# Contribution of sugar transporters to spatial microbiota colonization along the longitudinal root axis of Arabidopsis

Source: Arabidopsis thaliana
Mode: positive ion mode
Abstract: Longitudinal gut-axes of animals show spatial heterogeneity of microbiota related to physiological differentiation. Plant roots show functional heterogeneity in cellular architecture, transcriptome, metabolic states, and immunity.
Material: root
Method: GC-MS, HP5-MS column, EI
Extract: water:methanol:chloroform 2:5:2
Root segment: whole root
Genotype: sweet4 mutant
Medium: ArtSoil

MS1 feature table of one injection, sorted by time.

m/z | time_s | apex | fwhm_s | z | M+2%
160.0 | 307 | 2.6e3 | 2 | - | -
161.0 | 307 | 1.3e3 | 2 | - | -
102.0 | 307 | 4.6e3 | 2 | - | -
137.0 | 308 | 1.1e4 | 1 | - | -
115.0 | 308 | 5.6e3 | 2 | - | -
120.9 | 308 | 5.3e3 | 1 | - | -
124.9 | 308 | 1.5e3 | 2 | - | -
208.0 | 308 | 9.3e3 | 1 | 1 | 10
157.0 | 308 | 7.4e3 | 1 | - | -
99.0 | 308 | 7.4e3 | 2 | - | -
141.0 | 308 | 6.8e3 | 1 | - | -
66.9 | 308 | 5.6e3 | 2 | - | -
111.0 | 308 | 4.9e3 | 2 | - | -
139.0 | 308 | 3.3e3 | 1 | - | -
123.0 | 308 | 2.4e3 | 1 | - | -
158.0 | 308 | 1.6e3 | 2 | - | -
96.9 | 308 | 4.9e3 | 3 | - | -
237.0 | 308 | 1.8e3 | 1 | - | -
98.0 | 309 | 4.9e3 | 3 | - | -
159.0 | 310 | 5.9e3 | 1 | - | -
145.0 | 311 | 1.4e3 | 3 | - | -
221.0 | 312 | 3.9e3 | 1 | 1 | -
235.0 | 312 | 1.5e3 | 1 | 1 | -
173.1 | 314 | 3.0e3 | 2 | - | -
178.0 | 315 | 1.7e3 | 1 | - | -
204.1 | 318 | 6.3e3 | 1 | - | -
189.0 | 318 | 2.7e3 | 2 | - | -
159.1 | 318 | 9.6e3 | 1 | - | -
160.0 | 318 | 2.1e3 | 2 | - | -
97.0 | 319 | 4.7e3 | 2 | - | -
112.0 | 319 | 3.9e3 | 2 | - | -
92.0 | 319 | 3.0e3 | 2 | - | -
144.9 | 319 | 2.3e3 | 2 | - | -
228.0 | 319 | 1.5e3 | 1 | - | -
90.0 | 319 | 9.0e3 | 2 | - | -
116.0 | 319 | 3.6e3 | 2 | - | -
198.0 | 319 | 2.8e3 | 2 | - | -
220.1 | 319 | 5.3e3 | 1 | - | -
123.0 | 321 | 9.0e3 | 2 | - | -
102.0 | 321 | 3.5e3 | 3 | - | -
104.0 | 321 | 1.1e4 | 2 | - | -
177.1 | 321 | 9.5e3 | 2 | 1 | -
156.0 | 321 | 8.4e3 | 2 | - | -
125.0 | 321 | 8.3e3 | 2 | - | -
216.1 | 321 | 8.1e3 | 1 | 1 | 6
96.0 | 321 | 7.9e3 | 2 | - | -
137.0 | 321 | 6.7e3 | 2 | - | -
124.0 | 321 | 3.9e3 | 1 | - | -
231.0 | 321 | 3.9e3 | 1 | 1 | -
181.0 | 321 | 2.8e3 | 1 | - | -
169.9 | 321 | 1.4e3 | 2 | - | -
183.1 | 321 | 2.5e3 | 2 | - | -
137.9 | 321 | 1.4e3 | 2 | - | -
228.0 | 322 | 1.8e3 | 1 | - | -
124.9 | 323 | 1.9e3 | 1 | - | -
249.0 | 324 | 6.5e3 | 1 | - | -
251.0 | 324 | 2.5e3 | 1 | - | -
249.9 | 324 | 2.3e3 | 1 | - | -
284.9 | 324 | 1.4e3 | 1 | - | -
175.0 | 324 | 9.8e3 | 1 | 1 | -
262.1 | 324 | 8.5e3 | 1 | - | -
159.1 | 324 | 7.3e3 | 8 | - | -
160.0 | 324 | 6.9e3 | 1 | - | -
189.0 | 324 | 6.8e3 | 1 | 1 | -
177.0 | 324 | 3.3e3 | 1 | - | -
95.0 | 324 | 2.5e3 | 2 | - | -
174.0 | 324 | 2.1e3 | 2 | - | -
161.0 | 324 | 1.8e3 | 2 | - | -
247.0 | 324 | 1.7e3 | 1 | 1 | -
178.9 | 324 | 1.6e3 | 1 | - | -
140.0 | 324 | 2.4e3 | 2 | - | -
93.0 | 326 | 4.2e3 | 2 | - | -
216.0 | 326 | 4.2e3 | 1 | - | -
99.1 | 327 | 2.9e3 | 2 | - | -
144.1 | 329 | 7.0e3 | 8 | - | -
84.1 | 330 | 8.3e3 | 2 | - | -
101.0 | 330 | 6.6e3 | 10 | - | -
158.0 | 330 | 2.5e3 | 7 | - | -
142.2 | 330 | 6.2e3 | 1 | - | -
99.1 | 330 | 5.6e3 | 1 | - | -
98.1 | 330 | 5.0e3 | 2 | - | -
112.1 | 330 | 2.3e3 | 2 | - | -
81.0 | 330 | 9.2e3 | 2 | - | -
161.0 | 330 | 3.0e3 | 2 | - | -
170.0 | 330 | 2.0e3 | 1 | - | -
82.0 | 330 | 1.8e3 | 2 | - | -
155.0 | 331 | 9.6e3 | 1 | 1 | -
235.1 | 331 | 4.2e3 | 1 | 1 | 17
117.0 | 332 | 8.4e3 | 2 | - | -
128.0 | 334 | 4.6e3 | 2 | - | -
208.0 | 336 | 1.8e3 | 6 | - | -
144.0 | 337 | 2.8e3 | 2 | - | -
265.0 | 337 | 4.1e3 | 1 | 1 | 24
129.0 | 337 | 1.9e3 | 4 | - | -
157.0 | 337 | 1.4e3 | 3 | - | -
249.0 | 338 | 2.7e3 | 3 | - | -
192.9 | 338 | 1.7e3 | 2 | 1 | -
307.0 | 338 | 5.0e3 | 2 | 1 | -
253.0 | 338 | 2.6e3 | 2 | 1 | -
66.9 | 338 | 2.6e3 | 26 | - | -
